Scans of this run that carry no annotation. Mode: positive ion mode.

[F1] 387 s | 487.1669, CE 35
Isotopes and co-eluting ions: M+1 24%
mz 324.907 intens 100
mz 288.833 intens 25
mz 270.876 intens 5
mz 440.776 intens 4
mz 389.116 intens 4
mz 185.229 intens 4
mz 144.856 intens 4
mz 469.487 intens 4
mz 241.121 intens 3
mz 405.743 intens 3
mz 396.788 intens 2
mz 441.419 intens 2
mz 287.976 intens 2

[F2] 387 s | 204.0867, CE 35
mz 168.049 intens 100
mz 114.017 intens 65
mz 186.056 intens 50
mz 126.046 intens 37
mz 138.106 intens 27
mz 156.202 intens 23
mz 96.130 intens 19
mz 150.134 intens 7
mz 144.169 intens 4
mz 110.113 intens 3
mz 127.043 intens 3
mz 162.089 intens 2
mz 84.119 intens 2

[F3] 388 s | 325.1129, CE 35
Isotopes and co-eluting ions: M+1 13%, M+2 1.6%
mz 288.909 intens 100
mz 271.087 intens 31
mz 288.272 intens 21
mz 162.994 intens 16
mz 252.974 intens 11
mz 145.034 intens 11
mz 126.994 intens 9
mz 259.043 intens 9
mz 268.276 intens 9
mz 307.050 intens 7
mz 223.079 intens 4
mz 247.062 intens 4
mz 229.113 intens 3
mz 217.035 intens 3

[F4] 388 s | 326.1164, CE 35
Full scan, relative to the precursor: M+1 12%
mz 289.994 intens 100
mz 272.110 intens 28
mz 282.102 intens 23
mz 308.043 intens 12
mz 260.001 intens 11
mz 288.989 intens 10
mz 254.093 intens 10
mz 270.271 intens 10
mz 162.971 intens 9
mz 269.267 intens 9
mz 146.103 intens 8
mz 259.214 intens 7
mz 128.100 intens 5
mz 145.065 intens 5

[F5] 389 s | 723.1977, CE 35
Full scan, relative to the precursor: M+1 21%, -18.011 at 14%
mz 681.016 intens 100
mz 705.232 intens 49
mz 381.023 intens 28
mz 666.866 intens 18
mz 668.265 intens 17
mz 439.123 intens 15
mz 212.070 intens 14
mz 235.856 intens 13

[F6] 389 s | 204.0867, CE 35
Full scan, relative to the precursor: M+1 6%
mz 168.001 intens 100
mz 114.045 intens 73
mz 186.143 intens 50
mz 126.065 intens 36
mz 138.115 intens 25
mz 156.089 intens 21
mz 96.054 intens 21
mz 150.124 intens 7
mz 144.058 intens 5
mz 97.124 intens 3
mz 110.106 intens 3
mz 162.116 intens 3
mz 127.115 intens 2
mz 84.012 intens 2

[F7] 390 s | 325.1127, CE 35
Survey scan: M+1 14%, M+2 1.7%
mz 288.920 intens 100
mz 270.966 intens 31
mz 162.947 intens 22
mz 288.231 intens 17
mz 258.773 intens 17
mz 145.019 intens 13
mz 127.082 intens 11
mz 268.149 intens 11
mz 253.128 intens 10
mz 307.058 intens 8
mz 269.202 intens 4
mz 247.027 intens 3
mz 217.003 intens 3
mz 223.101 intens 2

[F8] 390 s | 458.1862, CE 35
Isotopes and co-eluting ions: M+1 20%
mz 440.238 intens 100
mz 325.064 intens 90
mz 295.713 intens 82
mz 277.974 intens 69
mz 430.048 intens 38
mz 133.900 intens 23
mz 335.323 intens 16

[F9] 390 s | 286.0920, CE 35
mz 124.032 intens 100

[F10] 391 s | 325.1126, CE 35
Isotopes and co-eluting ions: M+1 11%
mz 288.792 intens 100
mz 271.021 intens 26
mz 162.997 intens 17
mz 258.958 intens 13
mz 145.067 intens 12
mz 268.150 intens 11
mz 252.949 intens 10
mz 127.122 intens 8
mz 306.981 intens 6
mz 247.098 intens 4
mz 258.101 intens 4
mz 222.917 intens 3
mz 269.175 intens 3
mz 216.887 intens 3

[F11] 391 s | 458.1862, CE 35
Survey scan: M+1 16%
mz 278.026 intens 100
mz 295.919 intens 74
mz 134.295 intens 62
mz 440.249 intens 62

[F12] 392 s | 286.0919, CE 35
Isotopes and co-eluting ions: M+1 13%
mz 124.031 intens 100

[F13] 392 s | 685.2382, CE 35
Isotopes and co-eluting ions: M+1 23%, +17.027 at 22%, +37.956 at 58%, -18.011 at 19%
mz 487.872 intens 100
mz 407.348 intens 37
mz 486.875 intens 34
mz 471.046 intens 33
mz 541.236 intens 20
mz 370.772 intens 16
mz 434.210 intens 11

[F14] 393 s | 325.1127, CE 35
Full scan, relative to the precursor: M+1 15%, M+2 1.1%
mz 288.894 intens 100
mz 271.089 intens 32
mz 162.944 intens 25
mz 288.246 intens 23
mz 268.181 intens 15
mz 258.876 intens 14
mz 145.041 intens 14
mz 127.090 intens 11
mz 252.997 intens 10
mz 307.014 intens 9
mz 269.207 intens 6
mz 222.974 intens 5
mz 247.099 intens 5
mz 216.925 intens 3

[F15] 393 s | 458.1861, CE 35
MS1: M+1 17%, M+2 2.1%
mz 439.958 intens 100
mz 422.009 intens 36
mz 342.316 intens 28
mz 428.182 intens 13

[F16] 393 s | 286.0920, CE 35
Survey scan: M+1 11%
mz 124.013 intens 100

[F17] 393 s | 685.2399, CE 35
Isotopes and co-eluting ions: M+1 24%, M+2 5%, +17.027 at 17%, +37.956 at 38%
mz 428.961 intens 100
mz 325.127 intens 39
mz 342.815 intens 38
mz 326.075 intens 37
mz 505.103 intens 24

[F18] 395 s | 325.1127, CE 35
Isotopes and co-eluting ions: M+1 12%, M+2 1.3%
mz 288.926 intens 100
mz 270.966 intens 30
mz 268.188 intens 23
mz 162.955 intens 22
mz 258.806 intens 16
mz 145.006 intens 15
mz 288.199 intens 14
mz 253.079 intens 12
mz 127.111 intens 10
mz 307.021 intens 7
mz 269.255 intens 6
mz 246.984 intens 5
mz 222.957 intens 3
mz 216.906 intens 3

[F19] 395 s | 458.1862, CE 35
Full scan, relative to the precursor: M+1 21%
mz 296.086 intens 100
mz 277.586 intens 84
mz 134.191 intens 54
mz 278.244 intens 24

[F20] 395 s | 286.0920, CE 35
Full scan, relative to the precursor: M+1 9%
mz 124.009 intens 100

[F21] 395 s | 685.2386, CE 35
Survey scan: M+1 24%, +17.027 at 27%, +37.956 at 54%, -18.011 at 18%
mz 523.043 intens 100
mz 326.216 intens 76
mz 325.271 intens 71
mz 429.040 intens 68
mz 289.687 intens 60
mz 359.900 intens 51
mz 668.389 intens 43
mz 379.841 intens 38
mz 648.788 intens 31

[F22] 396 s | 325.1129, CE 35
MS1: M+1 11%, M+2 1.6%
mz 288.817 intens 100
mz 270.985 intens 25
mz 268.181 intens 24
mz 163.017 intens 18
mz 258.882 intens 13
mz 144.982 intens 12
mz 127.099 intens 9
mz 252.989 intens 8
mz 306.980 intens 6
mz 269.306 intens 6
mz 247.008 intens 4
mz 217.042 intens 3
mz 223.191 intens 2
mz 229.047 intens 2

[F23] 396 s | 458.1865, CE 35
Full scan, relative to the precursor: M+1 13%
mz 449.338 intens 100
mz 327.923 intens 65
mz 329.248 intens 36
mz 309.196 intens 24

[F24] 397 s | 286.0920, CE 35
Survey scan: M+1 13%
mz 124.041 intens 100

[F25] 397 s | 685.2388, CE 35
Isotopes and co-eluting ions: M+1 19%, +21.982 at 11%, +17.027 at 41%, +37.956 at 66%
mz 436.224 intens 100
mz 523.032 intens 98
mz 324.667 intens 92
mz 343.766 intens 39
mz 528.390 intens 34
mz 643.285 intens 34
mz 308.121 intens 24

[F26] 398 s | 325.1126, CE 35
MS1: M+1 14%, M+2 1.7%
mz 288.944 intens 100
mz 268.160 intens 33
mz 271.091 intens 32
mz 163.090 intens 18
mz 258.902 intens 15
mz 288.280 intens 14
mz 145.049 intens 11
mz 253.010 intens 11
mz 127.050 intens 11
mz 307.076 intens 8
mz 269.309 intens 7
mz 247.061 intens 3
mz 223.193 intens 3
mz 258.070 intens 3

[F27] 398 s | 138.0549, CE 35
mz 120.153 intens 100
mz 94.151 intens 97
mz 92.151 intens 34

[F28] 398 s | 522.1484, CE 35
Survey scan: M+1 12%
mz 180.020 intens 100
mz 162.919 intens 10
mz 486.740 intens 6
mz 325.037 intens 5
mz 324.321 intens 2

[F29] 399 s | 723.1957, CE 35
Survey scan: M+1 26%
mz 705.487 intens 100
mz 470.294 intens 88
mz 361.318 intens 87
mz 396.746 intens 42

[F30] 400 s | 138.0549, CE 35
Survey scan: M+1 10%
mz 93.930 intens 100
mz 91.856 intens 78
mz 92.509 intens 53
mz 119.817 intens 13

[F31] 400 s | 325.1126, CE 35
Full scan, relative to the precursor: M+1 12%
mz 288.838 intens 100
mz 268.195 intens 58
mz 270.987 intens 30
mz 162.971 intens 20
mz 258.879 intens 13
mz 144.958 intens 11
mz 269.215 intens 11
mz 253.011 intens 10
mz 127.139 intens 10
mz 307.097 intens 9
mz 247.068 intens 4
mz 222.946 intens 3
mz 217.045 intens 3
mz 258.085 intens 2

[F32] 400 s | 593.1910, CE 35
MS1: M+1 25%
mz 460.885 intens 100
mz 285.140 intens 76
mz 574.838 intens 39
mz 440.737 intens 35
mz 442.960 intens 32
mz 311.194 intens 25
mz 308.879 intens 24
mz 460.216 intens 21
mz 405.119 intens 16
mz 328.771 intens 14
mz 416.762 intens 11
mz 291.141 intens 10
mz 447.276 intens 8
mz 248.965 intens 8

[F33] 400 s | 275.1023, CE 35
mz 138.065 intens 100
mz 152.048 intens 36
mz 231.215 intens 9
mz 94.073 intens 7
mz 187.203 intens 3

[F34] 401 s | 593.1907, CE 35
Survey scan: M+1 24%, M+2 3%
mz 285.094 intens 100
mz 460.956 intens 86
mz 442.950 intens 35
mz 574.900 intens 35
mz 404.695 intens 34
mz 440.859 intens 30
mz 328.893 intens 29
mz 310.986 intens 25
mz 308.982 intens 15
mz 460.211 intens 11
mz 381.345 intens 10
mz 386.954 intens 10
mz 272.995 intens 10
mz 231.020 intens 8

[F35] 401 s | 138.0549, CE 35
mz 92.031 intens 100
mz 94.164 intens 68
mz 96.204 intens 19

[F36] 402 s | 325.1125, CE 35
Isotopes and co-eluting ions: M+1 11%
mz 288.790 intens 100
mz 268.176 intens 62
mz 271.050 intens 27
mz 162.960 intens 22
mz 145.063 intens 13
mz 269.174 intens 13
mz 259.038 intens 11
mz 127.082 intens 9
mz 252.989 intens 8
mz 307.039 intens 7
mz 258.301 intens 5
mz 247.026 intens 3
mz 216.970 intens 3
mz 212.190 intens 2

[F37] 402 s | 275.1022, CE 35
mz 138.055 intens 100
mz 152.063 intens 41
mz 231.124 intens 11
mz 187.173 intens 3
mz 200.144 intens 1

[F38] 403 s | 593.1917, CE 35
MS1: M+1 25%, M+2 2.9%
mz 460.932 intens 100
mz 285.003 intens 74
mz 440.735 intens 32
mz 574.858 intens 31
mz 442.967 intens 31
mz 404.870 intens 24
mz 311.054 intens 20
mz 308.864 intens 18
mz 328.819 intens 17
mz 416.821 intens 13
mz 447.236 intens 8
mz 387.051 intens 8
mz 381.151 intens 7
mz 460.097 intens 7

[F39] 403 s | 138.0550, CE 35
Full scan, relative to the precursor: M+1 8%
mz 92.161 intens 100
mz 119.930 intens 40
mz 110.189 intens 28
mz 121.110 intens 16
mz 94.196 intens 14

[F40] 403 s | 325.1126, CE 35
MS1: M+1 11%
mz 288.821 intens 100
mz 268.191 intens 88
mz 270.994 intens 31
mz 162.919 intens 30
mz 269.216 intens 20
mz 145.049 intens 18
mz 127.021 intens 9
mz 259.055 intens 8
mz 252.992 intens 8
mz 306.995 intens 7
mz 223.073 intens 3
mz 247.145 intens 3
mz 212.090 intens 2
mz 229.059 intens 2

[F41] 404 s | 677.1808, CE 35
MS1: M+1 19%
mz 335.341 intens 100
mz 497.049 intens 72
mz 515.409 intens 51

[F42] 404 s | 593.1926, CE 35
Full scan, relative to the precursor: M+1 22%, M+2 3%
mz 284.960 intens 100
mz 460.830 intens 78
mz 442.804 intens 32
mz 574.944 intens 30
mz 440.665 intens 29
mz 328.749 intens 23
mz 308.982 intens 23
mz 404.985 intens 22
mz 310.951 intens 20
mz 460.209 intens 15
mz 386.842 intens 13
mz 290.871 intens 12
mz 416.952 intens 10
mz 254.942 intens 9

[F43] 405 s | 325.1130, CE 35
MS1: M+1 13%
mz 268.172 intens 100
mz 288.905 intens 79
mz 163.037 intens 41
mz 271.094 intens 35
mz 269.206 intens 24
mz 145.062 intens 20
mz 288.269 intens 13
mz 127.039 intens 11
mz 252.955 intens 9
mz 307.065 intens 7
mz 259.013 intens 7
mz 212.114 intens 4
mz 247.125 intens 3
mz 147.107 intens 3

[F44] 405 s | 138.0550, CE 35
mz 94.124 intens 100
mz 92.032 intens 60
mz 119.961 intens 58

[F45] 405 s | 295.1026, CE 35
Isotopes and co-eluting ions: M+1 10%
mz 249.098 intens 100
mz 258.891 intens 85
mz 277.207 intens 58
mz 127.107 intens 40
mz 145.113 intens 40
mz 286.255 intens 30
mz 250.096 intens 26
mz 246.917 intens 13
mz 240.844 intens 13
mz 216.784 intens 12
mz 257.896 intens 10
mz 214.887 intens 9
mz 222.941 intens 8
mz 163.004 intens 5

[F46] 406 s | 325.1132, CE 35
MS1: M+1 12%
mz 268.163 intens 100
mz 289.025 intens 71
mz 162.991 intens 56
mz 270.905 intens 39
mz 145.005 intens 33
mz 269.158 intens 18
mz 127.149 intens 14
mz 253.064 intens 8
mz 258.985 intens 8
mz 307.138 intens 7
mz 212.119 intens 5
mz 97.092 intens 4
mz 247.021 intens 4
mz 108.991 intens 4

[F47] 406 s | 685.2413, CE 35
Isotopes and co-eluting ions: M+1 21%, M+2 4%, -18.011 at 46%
mz 473.184 intens 100
mz 648.780 intens 71
mz 363.285 intens 61
mz 342.984 intens 57
mz 452.742 intens 45
mz 493.293 intens 44
mz 380.293 intens 17

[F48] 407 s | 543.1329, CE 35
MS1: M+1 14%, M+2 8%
mz 381.065 intens 100
mz 363.192 intens 1

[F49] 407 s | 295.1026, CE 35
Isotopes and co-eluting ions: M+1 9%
mz 258.830 intens 100
mz 249.068 intens 78
mz 250.093 intens 68
mz 277.073 intens 68
mz 127.047 intens 49
mz 240.824 intens 20
mz 115.074 intens 18
mz 145.083 intens 16
mz 211.142 intens 8
mz 277.970 intens 8
mz 162.887 intens 8
mz 253.311 intens 7
mz 199.137 intens 7
mz 235.032 intens 5

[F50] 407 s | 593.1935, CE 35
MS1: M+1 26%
mz 460.939 intens 100
mz 284.988 intens 95
mz 447.384 intens 46
mz 575.020 intens 33
mz 381.030 intens 31
mz 437.401 intens 28
mz 308.749 intens 24
mz 440.749 intens 22
mz 404.714 intens 21
mz 310.999 intens 18
mz 355.155 intens 14
mz 511.486 intens 13
mz 557.403 intens 12
mz 348.412 intens 12

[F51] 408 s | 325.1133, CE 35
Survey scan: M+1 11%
mz 268.222 intens 100
mz 288.994 intens 83
mz 162.979 intens 53
mz 270.953 intens 42
mz 145.045 intens 29
mz 269.271 intens 25
mz 127.130 intens 15
mz 288.188 intens 11
mz 307.055 intens 9
mz 253.066 intens 9
mz 97.118 intens 6
mz 258.869 intens 6
mz 247.045 intens 4
mz 109.019 intens 3

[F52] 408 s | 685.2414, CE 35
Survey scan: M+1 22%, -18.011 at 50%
mz 387.409 intens 100
mz 540.797 intens 88
mz 668.944 intens 84
mz 361.231 intens 79
mz 430.029 intens 32
mz 520.253 intens 24
mz 666.833 intens 21

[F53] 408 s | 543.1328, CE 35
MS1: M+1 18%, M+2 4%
mz 381.163 intens 100

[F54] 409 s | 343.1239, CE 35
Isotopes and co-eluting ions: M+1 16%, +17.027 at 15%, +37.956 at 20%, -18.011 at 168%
mz 324.844 intens 100
mz 243.060 intens 48
mz 316.117 intens 48
mz 274.738 intens 40
mz 180.172 intens 37
mz 280.298 intens 29
mz 299.283 intens 28
mz 302.053 intens 27
mz 254.836 intens 27
mz 109.150 intens 21
mz 296.311 intens 21
mz 287.300 intens 16
mz 268.702 intens 16
mz 170.159 intens 11

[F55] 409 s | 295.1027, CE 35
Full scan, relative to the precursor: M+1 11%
mz 277.152 intens 100
mz 259.091 intens 51
mz 250.052 intens 42
mz 249.094 intens 39
mz 145.058 intens 25
mz 127.127 intens 23
mz 163.014 intens 17
mz 258.282 intens 16
mz 115.147 intens 14
mz 240.995 intens 14
mz 154.050 intens 9
mz 217.079 intens 7
mz 192.124 intens 6
mz 166.134 intens 5

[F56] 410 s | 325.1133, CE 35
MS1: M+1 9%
mz 268.217 intens 100
mz 288.822 intens 65
mz 163.098 intens 33
mz 270.956 intens 30
mz 269.198 intens 20
mz 145.066 intens 20
mz 127.046 intens 10
mz 258.881 intens 8
mz 307.036 intens 7
mz 253.051 intens 6
mz 147.147 intens 4
mz 97.061 intens 3
mz 247.021 intens 2
mz 212.105 intens 2

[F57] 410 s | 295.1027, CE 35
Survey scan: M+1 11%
mz 277.133 intens 100
mz 250.171 intens 51
mz 249.032 intens 33
mz 145.119 intens 20
mz 241.108 intens 14
mz 126.991 intens 12
mz 115.141 intens 12
mz 259.318 intens 11
mz 162.972 intens 8
mz 285.907 intens 5
mz 199.092 intens 4
mz 222.902 intens 4
mz 133.125 intens 3
mz 234.883 intens 3

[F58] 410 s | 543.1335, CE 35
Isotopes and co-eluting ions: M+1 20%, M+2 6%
mz 381.156 intens 100
mz 363.125 intens 2

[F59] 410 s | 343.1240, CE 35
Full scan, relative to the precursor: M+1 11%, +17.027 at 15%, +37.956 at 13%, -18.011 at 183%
mz 274.995 intens 100
mz 181.136 intens 96
mz 180.089 intens 43
mz 325.014 intens 41
mz 279.103 intens 23
mz 238.129 intens 21
mz 315.052 intens 20
mz 272.730 intens 18
mz 301.969 intens 16
mz 324.332 intens 15
mz 315.979 intens 15
mz 327.148 intens 14
mz 161.173 intens 11
mz 172.979 intens 9

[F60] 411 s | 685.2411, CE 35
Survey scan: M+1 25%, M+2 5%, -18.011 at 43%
mz 359.237 intens 100
mz 667.458 intens 95
mz 343.290 intens 80
mz 429.983 intens 73
mz 363.229 intens 47
mz 227.140 intens 43
mz 340.901 intens 32
mz 335.258 intens 24
mz 475.880 intens 22

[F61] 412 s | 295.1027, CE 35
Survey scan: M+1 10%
mz 277.081 intens 100
mz 250.024 intens 39
mz 258.815 intens 38
mz 249.106 intens 28
mz 127.089 intens 18
mz 154.052 intens 15
mz 144.999 intens 13
mz 97.094 intens 12
mz 240.938 intens 10
mz 162.899 intens 5
mz 115.080 intens 4
mz 285.929 intens 3
mz 166.116 intens 3
mz 108.996 intens 2

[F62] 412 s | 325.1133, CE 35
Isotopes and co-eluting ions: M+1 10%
mz 268.166 intens 100
mz 288.917 intens 60
mz 269.227 intens 20
mz 270.971 intens 20
mz 163.082 intens 20
mz 145.062 intens 12
mz 307.085 intens 11
mz 288.248 intens 10
mz 258.969 intens 7
mz 127.054 intens 7
mz 253.136 intens 6
mz 212.211 intens 4
mz 247.110 intens 2
mz 147.163 intens 2

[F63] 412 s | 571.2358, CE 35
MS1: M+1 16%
mz 350.053 intens 100
mz 204.099 intens 92
mz 553.027 intens 25
mz 425.058 intens 22
mz 367.970 intens 16
mz 541.945 intens 15
mz 541.316 intens 13
mz 407.141 intens 11
mz 222.098 intens 8
mz 186.170 intens 5
mz 424.415 intens 5
mz 168.210 intens 3
mz 561.685 intens 2
mz 483.012 intens 2

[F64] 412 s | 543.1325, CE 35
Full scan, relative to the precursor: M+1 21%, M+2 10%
mz 381.056 intens 100
mz 363.081 intens 1

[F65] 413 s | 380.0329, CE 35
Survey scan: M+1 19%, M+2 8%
mz 311.967 intens 100

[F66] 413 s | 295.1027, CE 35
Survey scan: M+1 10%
mz 277.160 intens 100
mz 249.073 intens 48
mz 250.076 intens 40
mz 258.891 intens 31
mz 127.156 intens 17
mz 154.138 intens 17
mz 144.994 intens 15
mz 96.968 intens 8
mz 241.059 intens 7
mz 286.194 intens 6
mz 115.119 intens 5
mz 163.077 intens 3
mz 235.007 intens 2
mz 228.778 intens 2

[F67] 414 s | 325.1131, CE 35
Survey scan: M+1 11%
mz 268.148 intens 100
mz 288.836 intens 45
mz 269.148 intens 22
mz 307.103 intens 20
mz 270.958 intens 12
mz 162.930 intens 11
mz 258.725 intens 6
mz 145.051 intens 5
mz 253.006 intens 4
mz 127.088 intens 4
mz 227.081 intens 3
mz 212.201 intens 3
mz 247.087 intens 1
mz 216.916 intens 1

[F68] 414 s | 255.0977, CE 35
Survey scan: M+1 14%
mz 123.093 intens 100

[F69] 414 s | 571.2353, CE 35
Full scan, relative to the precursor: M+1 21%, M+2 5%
mz 350.057 intens 100
mz 204.156 intens 95
mz 541.518 intens 58
mz 424.968 intens 23
mz 553.143 intens 22
mz 368.004 intens 19
mz 542.494 intens 10
mz 561.567 intens 10
mz 222.137 intens 7
mz 407.098 intens 6
mz 505.930 intens 6
mz 186.157 intens 4
mz 527.633 intens 3
mz 506.762 intens 3

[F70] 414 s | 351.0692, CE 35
mz 332.996 intens 100
mz 203.954 intens 64
mz 174.217 intens 23
mz 219.144 intens 22
mz 161.998 intens 20
mz 341.771 intens 17
mz 261.257 intens 15
mz 305.233 intens 15
mz 148.028 intens 13
mz 205.160 intens 12
mz 314.873 intens 11
mz 310.245 intens 10
mz 311.129 intens 9
mz 234.092 intens 9

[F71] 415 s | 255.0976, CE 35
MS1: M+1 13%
mz 123.069 intens 100

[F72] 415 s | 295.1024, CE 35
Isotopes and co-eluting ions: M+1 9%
mz 249.063 intens 100
mz 277.216 intens 89
mz 258.952 intens 71
mz 250.149 intens 62
mz 127.099 intens 29
mz 145.037 intens 18
mz 154.200 intens 17
mz 115.103 intens 14
mz 97.117 intens 13
mz 162.988 intens 13
mz 241.036 intens 11
mz 287.007 intens 7
mz 199.106 intens 7
mz 222.892 intens 5

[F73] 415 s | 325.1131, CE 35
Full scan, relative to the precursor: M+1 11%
mz 268.186 intens 100
mz 288.776 intens 49
mz 307.017 intens 40
mz 269.207 intens 23
mz 271.008 intens 17
mz 162.939 intens 10
mz 227.124 intens 8
mz 258.899 intens 6
mz 145.046 intens 6
mz 252.998 intens 5
mz 97.114 intens 5
mz 212.106 intens 4
mz 127.151 intens 3
mz 247.094 intens 2

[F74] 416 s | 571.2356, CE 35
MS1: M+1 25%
mz 541.542 intens 100
mz 350.084 intens 71
mz 204.085 intens 68
mz 542.360 intens 25
mz 552.988 intens 22
mz 425.056 intens 21
mz 367.998 intens 15
mz 561.649 intens 11
mz 186.009 intens 9
mz 540.205 intens 6
mz 222.157 intens 6
mz 492.198 intens 6
mz 505.799 intens 5
mz 406.949 intens 5

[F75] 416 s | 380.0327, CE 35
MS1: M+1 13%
mz 311.913 intens 100

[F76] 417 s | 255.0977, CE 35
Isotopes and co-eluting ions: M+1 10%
mz 123.108 intens 100

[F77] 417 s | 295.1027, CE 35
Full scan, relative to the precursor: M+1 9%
mz 258.924 intens 100
mz 277.158 intens 62
mz 249.085 intens 38
mz 240.961 intens 34
mz 115.124 intens 27
mz 163.085 intens 23
mz 127.096 intens 23
mz 145.037 intens 14
mz 258.233 intens 13
mz 223.010 intens 12
mz 250.032 intens 12
mz 199.067 intens 9
mz 286.300 intens 7
mz 154.171 intens 7

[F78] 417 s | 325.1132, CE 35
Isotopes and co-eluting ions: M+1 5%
mz 268.135 intens 100
mz 269.144 intens 31
mz 307.006 intens 28
mz 289.020 intens 28
mz 97.078 intens 21
mz 270.965 intens 10
mz 227.123 intens 8
mz 213.065 intens 7
mz 163.055 intens 5
mz 212.234 intens 5
mz 288.300 intens 5
mz 144.980 intens 4
mz 252.881 intens 4
mz 127.160 intens 3

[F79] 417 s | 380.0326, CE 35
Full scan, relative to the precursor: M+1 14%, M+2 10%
mz 311.960 intens 100

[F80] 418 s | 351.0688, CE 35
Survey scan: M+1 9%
mz 341.740 intens 100
mz 332.703 intens 69
mz 291.143 intens 21
mz 254.753 intens 20
mz 334.102 intens 17
mz 333.316 intens 16
mz 284.684 intens 16
mz 137.146 intens 16
mz 206.084 intens 14
mz 149.162 intens 14
mz 265.234 intens 11
mz 143.060 intens 10
mz 213.152 intens 9
mz 204.149 intens 9

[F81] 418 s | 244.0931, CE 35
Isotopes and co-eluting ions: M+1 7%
mz 112.065 intens 100

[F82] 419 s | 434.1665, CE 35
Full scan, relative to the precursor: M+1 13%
mz 272.144 intens 100

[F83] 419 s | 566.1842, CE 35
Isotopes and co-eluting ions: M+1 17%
mz 548.264 intens 100
mz 549.171 intens 37
mz 434.265 intens 35
mz 500.608 intens 35
mz 531.160 intens 32
mz 272.241 intens 32
mz 557.451 intens 26
mz 530.358 intens 25
mz 513.179 intens 22
mz 358.391 intens 20
mz 196.034 intens 14
mz 485.821 intens 13
mz 357.129 intens 12
mz 299.697 intens 12

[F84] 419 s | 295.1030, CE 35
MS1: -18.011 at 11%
mz 258.883 intens 100
mz 115.031 intens 64
mz 241.119 intens 56
mz 240.272 intens 43
mz 127.129 intens 41
mz 277.055 intens 39
mz 163.119 intens 36
mz 145.152 intens 36
mz 222.984 intens 30
mz 280.918 intens 16
mz 192.163 intens 15
mz 133.048 intens 13
mz 207.108 intens 11
mz 287.243 intens 10

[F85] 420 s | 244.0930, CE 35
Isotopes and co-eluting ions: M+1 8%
mz 112.071 intens 100

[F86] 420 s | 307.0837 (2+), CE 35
mz 355.079 intens 100
mz 130.037 intens 96
mz 298.524 intens 89
mz 484.120 intens 63
mz 275.616 intens 44
mz 269.692 intens 42
mz 242.733 intens 33
mz 409.202 intens 13
mz 299.240 intens 13
mz 538.063 intens 12
mz 289.214 intens 10
mz 356.095 intens 8
mz 485.057 intens 6
mz 381.098 intens 5

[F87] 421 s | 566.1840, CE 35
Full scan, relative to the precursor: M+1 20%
mz 548.378 intens 100
mz 516.251 intens 54
mz 318.370 intens 53
mz 434.287 intens 50
mz 272.310 intens 43
mz 363.401 intens 37
mz 529.808 intens 30
mz 549.316 intens 27
mz 522.213 intens 27
mz 396.204 intens 26
mz 414.971 intens 26
mz 502.373 intens 25
mz 307.725 intens 25
mz 523.186 intens 23

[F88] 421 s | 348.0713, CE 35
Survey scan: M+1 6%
mz 136.039 intens 100
mz 119.087 intens 5
mz 330.219 intens 1
mz 232.326 intens 1

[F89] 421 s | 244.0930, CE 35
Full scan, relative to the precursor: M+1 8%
mz 112.064 intens 100

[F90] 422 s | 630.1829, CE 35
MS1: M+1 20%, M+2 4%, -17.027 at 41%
mz 613.110 intens 100
mz 614.209 intens 87
mz 615.239 intens 27
mz 307.278 intens 26
mz 484.065 intens 16
mz 485.048 intens 15
mz 305.038 intens 14
mz 306.194 intens 10
mz 468.172 intens 10
mz 308.133 intens 10
mz 259.073 intens 6
mz 459.188 intens 5
mz 332.893 intens 5
mz 445.123 intens 5

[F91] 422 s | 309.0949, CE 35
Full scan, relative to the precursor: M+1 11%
mz 180.094 intens 100
mz 179.087 intens 85
mz 162.042 intens 27
mz 234.130 intens 24
mz 163.051 intens 22
mz 291.025 intens 10
mz 233.043 intens 7
mz 292.114 intens 3
mz 145.023 intens 3
mz 143.954 intens 3
mz 300.214 intens 3
mz 130.144 intens 2
mz 246.070 intens 2
mz 273.123 intens 2

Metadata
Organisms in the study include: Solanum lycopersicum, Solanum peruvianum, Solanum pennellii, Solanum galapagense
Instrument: LTQ-FT (Thermo Fisher Scientific)
This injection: cultivar: LA1408; tissue: fruit; organism: Solanum galapagense
Project: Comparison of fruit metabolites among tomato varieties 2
